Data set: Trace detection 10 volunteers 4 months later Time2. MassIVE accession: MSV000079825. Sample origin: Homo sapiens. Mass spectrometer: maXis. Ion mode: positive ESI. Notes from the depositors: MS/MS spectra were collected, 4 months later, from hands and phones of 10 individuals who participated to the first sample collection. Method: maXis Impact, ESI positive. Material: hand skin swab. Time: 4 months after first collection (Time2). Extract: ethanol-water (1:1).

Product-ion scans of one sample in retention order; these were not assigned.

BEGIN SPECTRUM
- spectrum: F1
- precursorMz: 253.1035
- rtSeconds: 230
#mass	Int.
101.095	41
102.097	14
107.088	13
125.108	13
137.060	13
153.017	21
162.988	13
168.138	14
170.047	65
171.047	27
172.044	22
177.101	54
178.098	35
179.021	17
181.067	13
184.156	23
192.062	13
195.097	29
207.090	15
217.127	15
217.159	17
223.085	16
225.082	13
230.102	16
234.156	14
243.099	18
251.086	14
253.107	100
END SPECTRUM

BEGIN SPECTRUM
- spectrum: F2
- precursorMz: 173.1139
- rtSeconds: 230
#mass	Int.
92.057	9
93.066	8
95.085	18
97.969	8
99.078	8
109.098	7
114.088	9
115.074	7
119.081	6
130.121	9
132.000	8
136.946	6
137.095	26
140.948	8
145.102	3
150.016	13
151.052	9
151.941	9
155.106	100
155.128	9
156.106	6
156.985	4
165.017	4
168.027	5
END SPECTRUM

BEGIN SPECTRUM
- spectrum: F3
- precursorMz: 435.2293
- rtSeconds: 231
#mass	Int.
109.100	13
127.110	12
129.049	13
146.917	16
177.077	14
217.109	13
225.070	15
235.124	13
237.113	13
256.090	12
277.181	13
279.166	14
295.160	12
301.171	13
305.170	23
312.121	13
316.156	13
333.182	17
335.066	13
336.182	13
349.196	13
370.113	16
377.231	21
391.234	17
417.136	17
417.247	19
433.249	15
435.235	100
END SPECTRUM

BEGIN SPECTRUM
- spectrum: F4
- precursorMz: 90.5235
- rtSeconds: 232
#mass	Int.
79.015	100
82.023	34
88.024	77
88.101	15
END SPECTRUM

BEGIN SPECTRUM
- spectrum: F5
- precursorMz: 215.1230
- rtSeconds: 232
#mass	Int.
84.962	31
90.977	32
97.100	20
107.088	30
109.099	56
112.037	31
123.083	23
123.121	20
129.090	27
133.100	49
133.132	22
150.099	27
151.070	27
151.112	100
152.074	20
152.115	20
163.072	24
169.121	63
170.123	33
176.961	20
178.077	28
182.110	30
187.091	23
187.121	22
194.005	19
196.071	29
197.118	74
203.114	20
END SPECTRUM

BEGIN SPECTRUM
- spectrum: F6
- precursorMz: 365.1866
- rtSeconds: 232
#mass	Int.
121.099	49
123.114	47
125.095	46
136.090	43
148.145	43
152.115	51
155.095	43
164.071	48
167.069	65
169.076	42
196.090	44
219.061	49
220.099	43
223.148	42
251.131	45
261.089	45
269.106	49
272.065	46
293.204	46
297.164	45
317.087	46
318.208	43
319.185	48
321.122	52
322.251	51
363.140	51
363.177	97
363.224	100
END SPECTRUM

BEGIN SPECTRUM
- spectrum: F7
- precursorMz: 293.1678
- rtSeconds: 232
#mass	Int.
85.028	54
97.032	67
97.057	51
107.088	49
128.040	57
139.109	75
145.047	100
146.055	63
171.111	50
174.986	49
177.090	55
181.056	56
191.100	58
203.091	52
206.049	73
207.093	52
209.114	64
223.073	56
228.113	50
235.125	64
247.181	50
265.108	50
266.078	62
271.104	51
273.189	50
274.140	52
275.196	49
277.134	50
END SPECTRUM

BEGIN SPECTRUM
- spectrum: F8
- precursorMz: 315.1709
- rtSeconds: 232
#mass	Int.
107.045	69
115.074	60
133.100	75
145.102	63
149.061	94
162.062	61
171.069	60
176.054	100
179.178	83
183.100	65
194.044	68
211.070	69
221.151	76
223.069	78
227.050	65
227.125	72
233.079	74
236.100	64
246.277	64
250.087	78
256.052	64
257.132	68
259.176	74
272.164	78
278.013	65
295.071	71
295.099	95
298.125	81
END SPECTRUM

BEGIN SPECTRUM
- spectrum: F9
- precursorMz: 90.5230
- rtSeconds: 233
#mass	Int.
79.016	38
80.015	18
87.003	14
88.022	100
89.000	17
END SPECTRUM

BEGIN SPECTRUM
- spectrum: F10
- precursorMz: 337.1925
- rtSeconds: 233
#mass	Int.
93.075	37
109.020	37
117.088	37
158.996	34
163.108	35
164.116	31
176.070	35
179.072	78
186.009	33
193.081	38
193.111	39
203.063	35
223.092	41
235.141	31
244.217	38
248.140	32
252.068	42
257.037	31
268.117	35
271.078	36
278.185	34
289.123	32
317.204	33
318.237	36
319.179	35
321.130	40
335.186	100
335.228	47
END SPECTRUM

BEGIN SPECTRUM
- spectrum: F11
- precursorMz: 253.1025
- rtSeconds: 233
#mass	Int.
84.056	26
101.094	35
108.085	28
111.083	25
122.098	29
125.107	28
145.102	28
149.092	28
153.017	51
153.089	23
155.011	26
166.034	24
170.044	100
171.050	43
172.041	51
175.099	28
177.098	68
178.011	30
178.096	26
184.156	25
191.078	24
195.041	32
205.124	37
208.056	23
217.080	28
221.116	24
222.088	26
222.124	30
END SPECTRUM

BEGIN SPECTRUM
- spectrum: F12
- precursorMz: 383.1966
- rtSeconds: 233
#mass	Int.
99.045	35
104.108	33
135.108	29
163.113	32
165.132	31
183.135	33
196.065	30
197.115	31
235.064	36
245.987	32
247.068	30
260.145	35
281.131	33
293.147	36
321.160	32
323.085	62
327.233	32
338.097	40
342.127	33
349.049	33
351.150	33
363.201	30
365.183	32
374.657	31
381.130	30
381.188	57
381.226	71
383.200	100
END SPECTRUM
